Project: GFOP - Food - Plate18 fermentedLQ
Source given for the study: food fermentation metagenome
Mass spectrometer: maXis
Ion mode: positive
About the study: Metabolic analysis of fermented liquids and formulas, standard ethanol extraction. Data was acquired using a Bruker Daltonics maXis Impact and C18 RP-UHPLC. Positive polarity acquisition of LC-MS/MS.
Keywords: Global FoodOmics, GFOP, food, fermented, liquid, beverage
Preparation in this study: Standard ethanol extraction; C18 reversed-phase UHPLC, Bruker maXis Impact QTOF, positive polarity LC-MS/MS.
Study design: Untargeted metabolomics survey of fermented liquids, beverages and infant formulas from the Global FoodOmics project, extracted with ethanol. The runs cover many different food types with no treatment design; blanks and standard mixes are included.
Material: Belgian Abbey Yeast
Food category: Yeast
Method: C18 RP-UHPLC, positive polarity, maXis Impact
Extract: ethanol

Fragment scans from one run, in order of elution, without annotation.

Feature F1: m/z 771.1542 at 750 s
725.8297 100
725.4955 79
726.1644 65
726.4973 33
726.8345 13
727.1663 4

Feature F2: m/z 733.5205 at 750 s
731.1543 100
730.8206 71
731.4904 70
731.8226 36
621.4151 8
679.4700 7
447.2896 7
563.3705 7
505.3323 6
389.2472 6

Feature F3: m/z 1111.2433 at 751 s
1077.2478 100
1076.7467 93
1077.7513 67
1078.2507 35
1078.7526 12
1079.2550 6

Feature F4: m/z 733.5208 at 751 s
731.1539 100
730.8189 78
731.4892 68
731.8239 41
679.4623 11
117.0926 9
505.3376 8
621.4216 7
447.2952 7
563.3765 6

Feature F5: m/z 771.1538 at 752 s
725.8304 100
725.4951 86
726.1655 71
726.4985 34
726.8340 12
727.1656 4

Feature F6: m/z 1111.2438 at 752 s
1077.2495 100
1076.7469 88
1077.7511 65
1078.2518 37
1078.7522 17
1079.2527 4

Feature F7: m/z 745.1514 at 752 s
725.8312 100
725.4960 97
726.1643 63
726.4995 27
726.8350 9
727.1686 3

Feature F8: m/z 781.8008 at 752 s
725.8289 100
725.4955 90
726.1635 64
726.4993 33
726.8354 13
727.1704 5

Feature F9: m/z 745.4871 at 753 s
725.8306 100
725.4964 95
726.1650 60
726.4994 24
726.8356 9

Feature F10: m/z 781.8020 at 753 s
725.8304 100
725.4954 80
726.1641 62
726.4991 30
726.8325 10
727.1624 4

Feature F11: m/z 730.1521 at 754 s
726.4993 100
726.8339 50
726.1648 22
727.1686 20
727.5028 6
725.8309 4

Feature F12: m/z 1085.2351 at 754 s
1085.2390 100
795.5450 6
679.4651 6
725.8271 5
99.0817 5
447.2882 4
737.5080 4
969.6726 4
853.5897 4
726.1600 4

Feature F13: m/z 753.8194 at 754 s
725.8322 100
725.4975 72
726.1666 61
726.5013 30
727.4982 16
731.1544 11
727.1662 11
726.8341 10
132.1018 9
731.8176 8

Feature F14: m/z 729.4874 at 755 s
725.8308 100
726.1655 93
726.4998 54
726.8344 21
725.4964 10
727.1689 7

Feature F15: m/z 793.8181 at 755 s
725.8299 100
725.4952 84
726.1638 75
726.5018 27
726.8334 12
745.1772 4
727.1756 3

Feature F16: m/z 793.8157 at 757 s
725.8298 100
725.4954 90
726.1655 66
726.4969 29
726.8350 12
745.1794 4
745.5150 3

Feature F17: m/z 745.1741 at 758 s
725.4948 100
725.8298 98
745.1770 64
726.1639 62
726.4985 27
726.8329 11

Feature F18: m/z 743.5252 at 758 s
725.4962 100
725.8297 99
726.1638 56
726.5003 22
726.8305 5

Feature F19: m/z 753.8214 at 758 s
725.8301 100
725.4951 75
726.1625 61
726.5013 32
726.8335 16
118.0876 11
731.1580 9
679.4604 9
727.1606 8
750.5006 7

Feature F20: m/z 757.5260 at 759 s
725.8295 100
726.1656 83
725.4960 70
726.4996 36
132.1019 22
726.8320 19
86.0975 13
737.5038 13
438.2891 10
118.0895 10

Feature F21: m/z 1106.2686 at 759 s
1077.2490 100
1106.2683 100
1076.7466 89
1077.7527 61
1078.2527 21
726.1647 4
725.8292 4
1078.7552 4

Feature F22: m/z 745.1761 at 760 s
745.1776 100
725.8300 74
725.4955 69
726.1650 43
726.4993 19
726.8347 7
438.2862 2
409.2663 2

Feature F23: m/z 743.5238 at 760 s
725.4958 100
725.8309 90
726.1643 49
726.4970 19
438.2877 5
726.8350 5
496.3312 5
409.2664 5
467.3109 4
737.5034 4

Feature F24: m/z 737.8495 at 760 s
438.2878 100
467.3079 97
496.3295 94
409.2665 69
525.3465 67
447.2929 57
380.2454 52
505.3367 51
389.2482 50
467.8115 50

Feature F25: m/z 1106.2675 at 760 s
1106.2693 100
1077.2494 53
1076.7467 46
1077.7485 31
1078.2515 9
725.8282 3
1078.7484 3
725.4945 3
726.1655 3
737.5010 2

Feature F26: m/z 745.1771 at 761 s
745.1776 100
725.4962 31
725.8303 31
726.1649 18
726.4987 8
726.8344 3
438.2874 2
467.3073 2
496.3287 2
409.2668 2

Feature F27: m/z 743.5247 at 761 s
725.4960 100
725.8301 96
726.1647 53
726.5003 18
438.2888 11
467.3093 11
496.3298 11
525.3513 8
554.3743 7
380.2465 7

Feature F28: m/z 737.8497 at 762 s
467.3086 100
496.3300 100
438.2880 96
409.2675 89
525.3502 70
447.2937 62
380.2458 62
554.3725 52
389.2505 49
438.7893 49

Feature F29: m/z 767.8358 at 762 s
725.4965 100
745.1777 94
725.8306 91
744.8431 89
745.5125 63
726.1658 57
745.8466 37
726.4977 25
746.1811 16
726.8327 11

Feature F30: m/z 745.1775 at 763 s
745.1785 100
725.8308 13
725.4959 13
726.1649 8
726.4996 3
496.3305 2
438.2880 1
467.3088 1
525.3512 1
726.8345 1

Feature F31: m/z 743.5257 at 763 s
725.4960 100
725.8306 93
726.1653 47
438.2873 20
467.3083 20
726.5001 20
496.3307 18
409.2672 17
737.5036 15
525.3520 15

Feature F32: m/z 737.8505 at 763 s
467.3091 100
438.2885 85
409.2673 82
496.3292 72
525.3506 67
380.2458 55
447.2943 50
554.3713 44
467.8095 41
496.8338 39

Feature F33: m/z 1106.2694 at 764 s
1106.2704 100
1077.2504 9
1076.7477 9
1077.7527 5
1078.2522 2
737.5048 2
795.5430 2
679.4628 2
911.6290 1
1103.7926 1

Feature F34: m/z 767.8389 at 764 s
745.1777 100
744.8433 76
745.5119 65
725.8303 43
725.4957 37
745.8463 31
726.1655 20
746.1806 13
726.5007 11
746.5175 5

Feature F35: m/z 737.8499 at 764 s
467.3085 100
438.2881 100
409.2665 97
496.3289 90
525.3508 75
380.2464 65
554.3717 56
447.2926 54
438.7887 49
389.2516 43

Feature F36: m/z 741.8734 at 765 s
467.3088 100
496.3299 97
438.2874 94
409.2674 78
525.3514 73
737.5030 65
554.3712 60
467.8109 56
679.4601 54
380.2464 54

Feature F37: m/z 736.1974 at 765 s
467.3087 100
438.2884 95
409.2666 83
496.3299 78
525.3522 69
380.2462 68
554.3722 48
447.2925 46
467.8105 45
409.7687 41

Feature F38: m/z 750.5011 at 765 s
725.8303 100
725.4962 82
726.1646 66
726.4987 31
746.8489 15
750.5021 13
726.8338 11
746.5146 6
747.1821 6
727.1682 3

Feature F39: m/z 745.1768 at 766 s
745.1771 100
725.4951 2
725.8302 2
726.1642 1
467.3082 1
496.3286 1
438.2872 1
737.5020 1
409.2664 1
525.3502 1

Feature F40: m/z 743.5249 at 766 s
725.4945 100
725.8295 94
467.3090 81
438.2870 81
496.3284 79
525.3500 70
737.5012 65
409.2667 63
679.4596 61
447.2926 54

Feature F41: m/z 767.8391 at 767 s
745.1769 100
744.8424 82
745.5110 65
745.8453 33
746.1805 13
725.8301 10
725.4954 9
726.1630 5
746.5132 5

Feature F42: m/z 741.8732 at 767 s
467.3085 100
438.2871 93
496.3289 88
409.2671 77
525.3496 72
737.5020 69
380.2445 58
496.8306 57
467.8098 56
554.3710 56

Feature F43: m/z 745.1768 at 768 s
745.1767 100
467.3077 1
438.2877 1
725.8291 1
496.3288 1
409.2661 1
725.4954 1
737.5010 1
525.3495 1
554.3710 1

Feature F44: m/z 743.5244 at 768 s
467.3082 100
496.3282 92
438.2875 84
525.3494 79
737.5018 78
409.2661 74
679.4603 63
554.3708 62
447.2916 53
380.2462 53

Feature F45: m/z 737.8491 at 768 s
438.2877 100
467.3082 94
496.3293 83
409.2666 80
525.3499 67
380.2455 56
447.2920 49
554.3712 49
467.8097 47
438.7889 42

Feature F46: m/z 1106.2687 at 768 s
1106.2689 100
1103.7910 1
1104.2943 1
1103.2913 1
737.5020 1
679.4583 1
853.5855 1
795.5421 1
911.6251 1
969.6694 1

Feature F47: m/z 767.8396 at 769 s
745.1768 100
744.8422 82
745.5109 66
745.8452 33
746.1800 13
746.5131 5
725.4944 3

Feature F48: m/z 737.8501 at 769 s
438.2876 100
467.3085 99
496.3289 85
409.2662 84
525.3509 65
380.2456 59
554.3695 51
447.2928 47
467.8102 45
438.7891 42

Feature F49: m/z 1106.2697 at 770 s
1106.2697 100
795.5429 1
1103.7908 1
737.5004 1
679.4592 1
853.5861 1
911.6255 1
1104.2906 1
1103.2906 1
621.4168 1

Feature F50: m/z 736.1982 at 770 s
467.3087 100
438.2879 94
409.2675 84
496.3288 83
525.3498 67
380.2459 64
554.3710 52
467.8103 49
447.2924 44
438.7888 44

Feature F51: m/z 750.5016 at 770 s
746.8498 100
750.5013 80
725.8299 49
725.4937 44
746.5135 40
747.1803 36
726.1630 33
726.4973 15
746.1812 13
745.8469 11

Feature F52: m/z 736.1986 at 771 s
467.3082 100
438.2885 95
496.3297 85
409.2665 85
380.2462 68
525.3509 65
447.2937 49
554.3722 48
467.8090 44
438.7897 44

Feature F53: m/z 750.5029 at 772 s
746.8502 100
750.5006 70
747.1854 33
746.5159 33
725.4973 22
725.8304 21
726.1654 14
746.1796 12
747.5157 10
745.5148 7

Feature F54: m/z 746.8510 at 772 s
745.1779 100
744.8433 81

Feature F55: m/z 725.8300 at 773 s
725.8306 100
108.0855 5
117.0921 5
175.1325 4
115.0749 3
447.2927 3
621.4211 3
233.1756 3
679.4666 3
563.3738 3

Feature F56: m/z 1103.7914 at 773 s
1103.7920 100
737.5026 72
795.5436 67
853.5880 66
679.4603 58
911.6273 56
621.4192 42
117.0909 37
969.6694 35
175.1325 35

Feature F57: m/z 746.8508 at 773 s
745.1780 100
744.8432 80

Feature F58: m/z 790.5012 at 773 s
745.1785 100
744.8434 85
745.5128 69
745.8476 33
746.1795 11
746.5161 6

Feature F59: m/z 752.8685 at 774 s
750.5018 100
750.8356 83
750.1671 72
751.1701 42
737.4969 7
679.4617 6
438.2884 5
621.4190 5
447.2932 5
496.3301 4

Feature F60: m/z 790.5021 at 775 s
745.1783 100
744.8422 90
745.5110 71
745.8469 30
746.1801 14
746.5163 5

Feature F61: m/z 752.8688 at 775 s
750.5021 100
750.8359 81
750.1673 61
751.1708 43
737.5016 8
389.2515 6
447.2953 6
679.4653 6
175.1328 6
563.3754 5

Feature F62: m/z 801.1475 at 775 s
745.1775 100
744.8420 81
745.5115 63
745.8469 32
746.1798 14
746.5164 5

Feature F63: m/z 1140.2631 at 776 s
1106.2686 100
1105.7667 80
1106.7706 68
1107.2706 34
1107.7736 13
1108.2740 7
745.1788 5
744.8448 3

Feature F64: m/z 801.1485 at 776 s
745.1757 100
744.8434 83
745.5117 64
745.8435 28
746.1832 12
746.5145 5

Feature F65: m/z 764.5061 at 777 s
745.1776 100
744.8425 89
745.5118 60
745.8464 27
746.1819 11

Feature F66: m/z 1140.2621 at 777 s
1106.2701 100
1105.7670 89
1106.7698 71
1107.2750 35
1107.7714 15
1108.2745 4

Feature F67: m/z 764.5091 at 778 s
745.1769 100
744.8423 94
745.5110 61
745.8459 30
746.1798 11
746.5139 4

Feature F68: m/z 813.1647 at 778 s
745.1768 100
744.8425 72
745.5124 52
745.8450 34
746.1787 14

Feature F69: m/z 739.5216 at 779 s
467.3084 100
438.2878 96
496.3295 91
409.2673 82
525.3503 79
554.3716 59
380.2458 52
467.8112 49
447.2938 49
496.8315 48

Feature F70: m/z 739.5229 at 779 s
467.3090 100
438.2881 96
496.3294 90
409.2668 80
525.3505 75
554.3706 58
380.2463 53
467.8107 48
496.8312 48
447.2928 46

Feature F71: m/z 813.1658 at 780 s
745.1770 100
744.8437 76
745.5118 61
745.8461 29
746.1812 13
746.5107 4

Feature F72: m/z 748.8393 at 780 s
745.1777 100
745.5123 92
745.8469 52
746.1817 21
744.8431 10
746.5170 7

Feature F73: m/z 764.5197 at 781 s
745.1778 100
744.8426 91
745.5126 63
764.5245 47
745.8468 30
746.1799 11
746.5153 3

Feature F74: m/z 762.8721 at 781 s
745.1780 100
744.8433 94
745.5121 54
745.8474 23
746.1813 6

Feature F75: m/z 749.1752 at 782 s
745.5123 100
745.8469 68
746.1815 32
745.1778 16
746.5163 11
746.8503 3

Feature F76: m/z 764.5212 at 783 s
745.1770 100
764.5242 93
744.8423 91
745.5115 61
745.8465 29
746.1805 11
746.5162 3

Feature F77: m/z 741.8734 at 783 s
467.3083 100
496.3286 93
438.2867 92
409.2662 80
525.3500 74
737.5023 74
467.8105 63
679.4600 59
438.7889 57
554.3712 55

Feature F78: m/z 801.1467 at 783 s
745.1771 100
744.8428 87
745.5123 67
745.8459 35
746.1818 15
746.5137 5

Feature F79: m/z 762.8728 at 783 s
745.1777 100
744.8428 93
745.5115 57
745.8464 24
746.1797 8
467.3091 4
438.2884 4
525.3502 4
496.3307 4
409.2675 4

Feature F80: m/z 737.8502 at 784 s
467.3083 100
438.2877 100
496.3295 91
409.2669 85
525.3505 73
380.2456 58
554.3718 52
447.2932 52
467.8103 45
438.7896 45

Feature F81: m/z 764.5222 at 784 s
764.5250 100
745.1777 59
744.8430 53
745.5121 37
745.8461 17
746.1814 7
467.3092 3
438.2878 2
496.3295 2
746.5151 2

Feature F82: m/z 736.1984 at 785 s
467.3090 100
438.2877 99
409.2668 84
496.3293 83
525.3504 74
380.2457 59
554.3715 51
447.2933 48
467.8107 48
438.7891 45

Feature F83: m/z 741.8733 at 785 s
467.3083 100
438.2877 90
496.3290 88
409.2666 80
525.3503 75
737.5038 68
467.8106 63
554.3712 59
380.2458 57
679.4604 57

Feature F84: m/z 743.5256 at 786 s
467.3083 100
438.2871 100
496.3296 94
737.5040 85
409.2666 81
525.3503 77
679.4610 70
554.3715 63
380.2455 60
447.2929 56

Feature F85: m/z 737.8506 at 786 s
438.2879 100
467.3089 98
496.3294 92
409.2669 83
525.3503 72
380.2459 55
554.3713 52
447.2925 47
467.8107 45
438.7900 43

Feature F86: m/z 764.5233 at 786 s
764.5253 100
745.1777 34
744.8430 31
745.5125 20
745.8467 10
746.1820 4
438.2880 2
467.3086 2
496.3305 2
525.3503 2

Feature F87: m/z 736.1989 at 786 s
438.2882 100
467.3089 98
496.3297 87
409.2672 80
525.3505 67
380.2461 56
554.3713 49
467.8110 48
447.2932 46
496.8314 45

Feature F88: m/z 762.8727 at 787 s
745.1779 100
744.8434 96
745.5128 60
745.8467 25
467.3092 7
746.1835 7
496.3296 7
438.2882 6
525.3502 6
409.2667 5

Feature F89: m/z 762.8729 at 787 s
745.1780 100
744.8434 93
745.5129 57
745.8472 23
746.1820 7
467.3095 7
496.3299 6
438.2873 6
409.2678 6
525.3495 6

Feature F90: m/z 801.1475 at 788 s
745.1783 100
744.8442 77
745.5122 59
745.8467 29
746.1810 11
746.5192 4

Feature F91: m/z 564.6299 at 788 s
564.6301 100
226.9519 13
158.9642 7
438.2878 4
310.3109 3
282.2776 3
467.3070 2
447.2906 2
496.3305 2
525.3528 2

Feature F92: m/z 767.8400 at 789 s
764.5250 100
764.8597 82
745.1779 77
744.8433 66
764.1903 58
745.5130 51
765.1941 41
745.8474 26
765.5287 18
746.1815 11

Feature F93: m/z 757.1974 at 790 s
438.2880 100
467.3094 92
496.3301 83
409.2655 83
525.3492 83
447.2918 62
380.2455 61
117.0911 55
554.3718 54
679.4599 47

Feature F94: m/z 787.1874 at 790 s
764.5250 100
764.1904 89
764.8594 74
745.1784 66
744.8406 66
765.1934 45
745.5117 43
765.5273 16
745.8483 13
746.1860 8
